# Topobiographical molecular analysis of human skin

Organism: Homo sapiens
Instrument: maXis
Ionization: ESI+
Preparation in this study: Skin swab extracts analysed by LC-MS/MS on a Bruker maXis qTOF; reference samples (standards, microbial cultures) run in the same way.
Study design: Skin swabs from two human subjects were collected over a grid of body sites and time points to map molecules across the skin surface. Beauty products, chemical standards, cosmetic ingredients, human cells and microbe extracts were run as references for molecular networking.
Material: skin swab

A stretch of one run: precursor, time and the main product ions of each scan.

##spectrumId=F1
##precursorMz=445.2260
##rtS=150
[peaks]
187.127: 9
193.085: 19
217.125: 12
247.138: 30
248.137: 10
265.142: 100
266.146: 11
283.170: 11
426.241: 9
443.202: 10

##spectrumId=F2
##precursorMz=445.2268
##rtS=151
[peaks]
157.102: 5
159.081: 5
193.083: 4
217.121: 5
229.120: 8
235.133: 4
247.133: 21
248.134: 5
265.143: 100
266.147: 18

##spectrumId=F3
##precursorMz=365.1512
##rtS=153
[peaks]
153.054: 70
161.062: 77
181.055: 73
205.122: 70
226.103: 77
234.131: 100
323.727: 77
340.003: 70
345.192: 70
349.142: 73

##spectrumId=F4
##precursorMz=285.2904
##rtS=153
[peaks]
103.075: 21
117.092: 20
121.101: 25
125.097: 19
153.125: 20
159.133: 25
173.156: 21
251.169: 18
265.144: 54
283.152: 100

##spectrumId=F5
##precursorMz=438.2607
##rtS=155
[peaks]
139.034: 84
150.061: 92
165.042: 92
185.046: 88
225.112: 88
265.139: 88
293.104: 88
321.110: 88
341.276: 92
379.008: 100

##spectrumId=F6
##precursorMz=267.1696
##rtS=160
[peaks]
109.102: 11
115.056: 21
116.061: 11
128.063: 17
129.072: 14
161.055: 14
179.110: 12
203.148: 11
215.139: 10
249.112: 100

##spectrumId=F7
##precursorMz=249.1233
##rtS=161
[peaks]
114.058: 48
115.057: 82
141.073: 96
157.067: 74
187.074: 100
191.075: 48
195.122: 50
206.074: 52
208.017: 52
219.103: 68

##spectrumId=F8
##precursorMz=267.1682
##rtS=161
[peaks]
111.121: 9
115.055: 11
128.062: 17
129.068: 13
144.056: 13
229.214: 10
249.112: 100
250.117: 19
265.106: 18
265.141: 15

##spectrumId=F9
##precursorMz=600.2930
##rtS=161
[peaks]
159.080: 10
175.078: 9
187.073: 11
204.075: 13
249.113: 100
250.114: 15
265.106: 24
267.121: 43
268.123: 16
365.134: 15

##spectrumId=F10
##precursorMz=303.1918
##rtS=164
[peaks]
100.116: 33
125.055: 33
131.075: 36
137.025: 52
173.097: 34
238.198: 41
250.157: 34
267.156: 47
285.070: 45
285.278: 100

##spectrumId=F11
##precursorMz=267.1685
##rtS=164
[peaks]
128.060: 11
144.059: 11
159.078: 15
173.058: 9
187.071: 11
189.094: 11
249.112: 100
249.145: 17
250.117: 9
265.144: 18

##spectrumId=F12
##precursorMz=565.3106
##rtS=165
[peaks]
113.071: 48
228.186: 46
303.184: 52
323.144: 61
343.100: 54
344.106: 48
366.141: 48
380.057: 61
547.334: 100
563.152: 48

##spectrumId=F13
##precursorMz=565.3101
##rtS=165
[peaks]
105.070: 46
229.033: 44
234.104: 44
267.159: 68
268.170: 50
395.122: 48
545.292: 44
547.324: 100
548.342: 54
563.138: 46

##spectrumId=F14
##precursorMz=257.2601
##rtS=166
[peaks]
103.077: 96
125.095: 74
149.136: 78
159.138: 90
160.140: 76
163.076: 74
181.124: 73
195.105: 90
237.219: 100
243.122: 74

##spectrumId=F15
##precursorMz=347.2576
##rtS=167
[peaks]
113.058: 7
149.059: 8
153.057: 12
185.115: 100
186.120: 9
189.128: 7
208.111: 7
276.750: 11
301.097: 7
335.184: 8

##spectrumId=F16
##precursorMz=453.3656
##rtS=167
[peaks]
96.078: 39
114.092: 100
181.049: 27
182.172: 26
185.116: 36
229.100: 24
289.092: 24
323.137: 26
435.331: 98
451.157: 28

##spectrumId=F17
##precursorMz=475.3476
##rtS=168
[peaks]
201.090: 52
225.124: 48
297.154: 61
309.146: 48
314.070: 50
395.676: 61
435.162: 57
444.233: 54
457.323: 63
473.192: 100

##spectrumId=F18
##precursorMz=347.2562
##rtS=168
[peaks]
151.034: 8
165.083: 8
185.115: 100
186.120: 11
193.122: 12
208.097: 8
235.082: 9
239.052: 9
293.129: 11
296.194: 14

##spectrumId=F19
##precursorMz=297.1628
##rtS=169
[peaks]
103.076: 16
189.070: 14
211.075: 15
223.112: 13
237.091: 26
239.235: 30
257.248: 100
258.251: 20
275.255: 45
279.140: 37

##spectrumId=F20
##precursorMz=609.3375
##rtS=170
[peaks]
137.065: 24
157.130: 23
267.157: 100
268.160: 38
295.158: 23
365.132: 43
547.325: 30
589.325: 34
591.355: 55
607.239: 31

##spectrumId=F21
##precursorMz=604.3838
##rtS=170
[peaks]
167.072: 16
181.089: 11
245.052: 9
249.118: 16
267.156: 9
349.182: 11
423.205: 12
587.325: 100
588.331: 20
589.324: 12

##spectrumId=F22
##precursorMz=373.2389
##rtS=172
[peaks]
109.100: 28
133.101: 32
135.117: 14
137.096: 23
185.116: 17
191.144: 32
193.160: 20
211.168: 100
212.172: 16
371.130: 14

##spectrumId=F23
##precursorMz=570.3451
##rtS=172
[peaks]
123.042: 100
136.077: 46
167.120: 44
193.086: 61
219.102: 95
253.078: 46
268.129: 46
324.156: 44
361.170: 49
549.264: 47

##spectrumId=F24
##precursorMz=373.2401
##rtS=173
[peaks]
109.100: 50
133.101: 42
135.115: 27
137.096: 22
175.148: 21
185.115: 47
191.144: 73
193.158: 46
209.155: 24
211.168: 100

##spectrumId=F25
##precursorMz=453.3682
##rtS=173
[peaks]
100.110: 72
110.063: 40
135.040: 40
182.154: 100
267.158: 63
272.152: 43
306.057: 40
318.156: 43
432.809: 40
435.333: 83

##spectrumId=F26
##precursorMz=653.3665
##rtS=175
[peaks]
131.073: 62
181.051: 58
200.106: 45
267.158: 72
307.152: 100
323.176: 57
337.103: 90
393.189: 95
395.203: 52
635.368: 53

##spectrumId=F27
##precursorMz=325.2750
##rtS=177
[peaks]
131.084: 11
143.107: 10
163.132: 32
193.064: 9
199.060: 12
267.268: 10
285.279: 100
286.280: 40
291.124: 12
303.289: 22

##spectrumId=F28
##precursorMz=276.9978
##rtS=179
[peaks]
128.063: 22
129.065: 11
156.057: 15
176.968: 27
227.125: 17
229.972: 17
230.979: 47
245.135: 27
258.973: 100
259.979: 16

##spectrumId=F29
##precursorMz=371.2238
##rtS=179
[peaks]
107.085: 21
133.101: 82
135.082: 19
137.097: 34
191.142: 69
193.161: 31
209.152: 100
210.154: 27
211.170: 50
369.223: 19

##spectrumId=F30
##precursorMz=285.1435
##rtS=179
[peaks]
97.070: 65
103.076: 58
135.116: 65
177.194: 60
183.101: 100
197.054: 73
198.031: 58
214.030: 70
235.133: 75
246.081: 65

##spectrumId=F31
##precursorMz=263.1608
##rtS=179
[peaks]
97.099: 11
125.096: 35
171.101: 26
189.112: 35
209.153: 27
227.127: 76
227.162: 23
228.130: 14
245.137: 100
246.146: 12

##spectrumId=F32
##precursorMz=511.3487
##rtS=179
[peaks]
95.048: 6
131.043: 5
163.076: 6
181.049: 11
221.138: 5
265.143: 6
266.141: 5
267.157: 100
268.163: 18
343.102: 6

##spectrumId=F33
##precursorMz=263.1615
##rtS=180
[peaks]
125.096: 46
171.101: 71
189.113: 66
205.088: 15
209.154: 35
227.129: 72
227.166: 14
228.134: 12
245.140: 100
246.143: 18

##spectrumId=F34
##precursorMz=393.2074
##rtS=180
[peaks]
95.048: 42
110.076: 36
123.046: 36
133.093: 38
149.022: 100
155.095: 51
167.034: 49
179.147: 38
202.975: 40
319.097: 42

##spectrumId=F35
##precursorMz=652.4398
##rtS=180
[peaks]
109.102: 29
135.045: 28
285.132: 100
355.203: 30
361.125: 29
393.193: 53
421.109: 31
635.387: 57
635.486: 31
636.390: 60

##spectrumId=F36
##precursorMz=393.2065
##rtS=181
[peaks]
105.035: 56
115.054: 56
117.069: 56
149.022: 93
186.089: 68
191.077: 61
211.093: 95
272.096: 59
335.104: 61
391.183: 100

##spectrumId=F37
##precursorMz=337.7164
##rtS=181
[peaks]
99.043: 32
133.084: 35
199.123: 58
232.128: 36
301.163: 41
321.178: 46
329.185: 96
335.182: 100
335.231: 36
336.189: 34

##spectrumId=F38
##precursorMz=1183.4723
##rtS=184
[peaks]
167.071: 3
185.042: 4
206.091: 4
292.109: 3
424.163: 3
441.151: 12
603.205: 100
604.207: 36
605.213: 10
606.214: 4

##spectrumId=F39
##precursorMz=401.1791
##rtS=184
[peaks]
107.093: 10
157.015: 9
163.076: 12
175.096: 10
181.044: 11
211.094: 100
217.084: 18
272.139: 15
279.096: 11
323.125: 15

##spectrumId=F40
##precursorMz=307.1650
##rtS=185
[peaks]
127.071: 56
135.081: 56
138.056: 51
159.079: 59
162.067: 56
178.049: 51
243.139: 66
269.125: 59
271.157: 56
305.138: 100

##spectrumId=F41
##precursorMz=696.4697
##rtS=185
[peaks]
177.059: 23
199.063: 24
206.089: 23
209.145: 24
343.089: 24
356.178: 37
365.202: 33
509.200: 32
679.409: 100
680.413: 61

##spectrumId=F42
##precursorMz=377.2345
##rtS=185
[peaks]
125.096: 10
133.085: 6
171.101: 63
172.105: 20
189.112: 100
190.118: 11
194.168: 5
211.172: 5
248.139: 21
375.219: 8

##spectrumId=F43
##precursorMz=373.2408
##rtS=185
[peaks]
107.086: 16
109.102: 18
119.086: 18
133.101: 18
135.118: 35
137.095: 22
189.110: 18
193.157: 78
211.168: 100
212.172: 19

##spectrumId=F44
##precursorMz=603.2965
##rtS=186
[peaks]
209.048: 21
227.058: 29
245.072: 37
263.082: 31
291.110: 8
393.189: 12
395.195: 8
413.277: 13
415.163: 100
416.164: 28

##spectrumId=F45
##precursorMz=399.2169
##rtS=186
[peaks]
211.094: 100
212.095: 20
244.026: 7
247.104: 8
248.146: 11
263.152: 8
382.717: 8
383.168: 11
396.214: 8
397.213: 16

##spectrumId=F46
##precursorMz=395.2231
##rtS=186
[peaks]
99.047: 30
147.049: 41
205.116: 42
207.096: 52
211.090: 44
211.131: 32
223.089: 39
338.172: 28
393.148: 42
393.188: 100

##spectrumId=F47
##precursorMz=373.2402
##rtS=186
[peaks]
109.101: 8
119.086: 7
123.079: 3
133.101: 4
135.117: 30
175.148: 14
193.159: 31
194.163: 5
211.169: 100
212.173: 12

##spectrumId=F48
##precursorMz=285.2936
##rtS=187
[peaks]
103.075: 100
117.091: 58
135.115: 60
149.130: 51
184.169: 97
201.187: 51
215.199: 45
219.192: 52
266.248: 48
283.152: 59

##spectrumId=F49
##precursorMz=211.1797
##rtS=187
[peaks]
105.033: 43
109.097: 13
133.102: 13
135.118: 18
137.099: 12
149.060: 100
150.064: 17
151.148: 14
153.091: 12
175.147: 11

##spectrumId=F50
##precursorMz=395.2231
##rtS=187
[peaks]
111.079: 42
124.081: 45
133.087: 65
153.047: 44
186.092: 44
217.100: 42
230.106: 47
233.078: 100
388.805: 42
393.205: 56

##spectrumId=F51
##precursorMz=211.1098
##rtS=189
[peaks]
105.032: 62
111.113: 8
139.111: 8
147.116: 8
149.060: 100
150.061: 27
151.076: 8
193.091: 9
194.090: 8
209.116: 9

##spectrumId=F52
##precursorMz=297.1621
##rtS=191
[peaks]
177.088: 8
189.069: 9
232.143: 7
239.237: 9
257.247: 100
258.252: 24
275.260: 15
276.261: 13
279.139: 8
295.154: 8

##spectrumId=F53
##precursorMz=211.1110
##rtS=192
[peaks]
105.033: 73
106.035: 12
131.085: 8
133.090: 8
145.098: 11
149.060: 100
150.063: 24
173.097: 8
191.109: 12
195.077: 8

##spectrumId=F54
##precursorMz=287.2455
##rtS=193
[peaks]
89.061: 6
117.093: 12
131.105: 9
171.143: 6
175.117: 6
184.169: 100
185.171: 17
225.159: 6
251.132: 6
285.276: 31

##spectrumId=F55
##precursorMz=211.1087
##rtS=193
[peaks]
91.057: 5
105.033: 41
106.034: 8
123.042: 5
145.102: 6
149.060: 100
150.064: 19
163.110: 4
167.108: 7
191.106: 6

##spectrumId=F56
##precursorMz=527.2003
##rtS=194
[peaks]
110.037: 11
125.058: 12
140.044: 13
181.049: 100
185.080: 27
186.083: 12
199.061: 27
325.089: 19
343.102: 32
525.306: 9

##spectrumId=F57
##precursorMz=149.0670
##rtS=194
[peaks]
105.034: 100
105.070: 12
106.036: 12
128.052: 17
130.008: 11
133.102: 12

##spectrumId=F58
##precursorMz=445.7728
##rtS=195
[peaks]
133.087: 17
233.079: 100
234.083: 22
235.139: 11
375.259: 12
415.781: 12
435.262: 11
437.239: 18
443.283: 20
444.177: 12

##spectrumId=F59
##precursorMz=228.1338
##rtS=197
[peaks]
105.034: 17
134.104: 8
139.114: 6
149.061: 100
149.130: 7
150.064: 11
191.109: 12
192.105: 6
207.089: 6
210.150: 7

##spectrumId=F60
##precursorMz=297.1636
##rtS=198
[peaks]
123.116: 10
199.075: 9
237.091: 9
239.235: 12
240.235: 10
257.248: 100
258.251: 21
275.256: 34
277.167: 7
279.136: 18
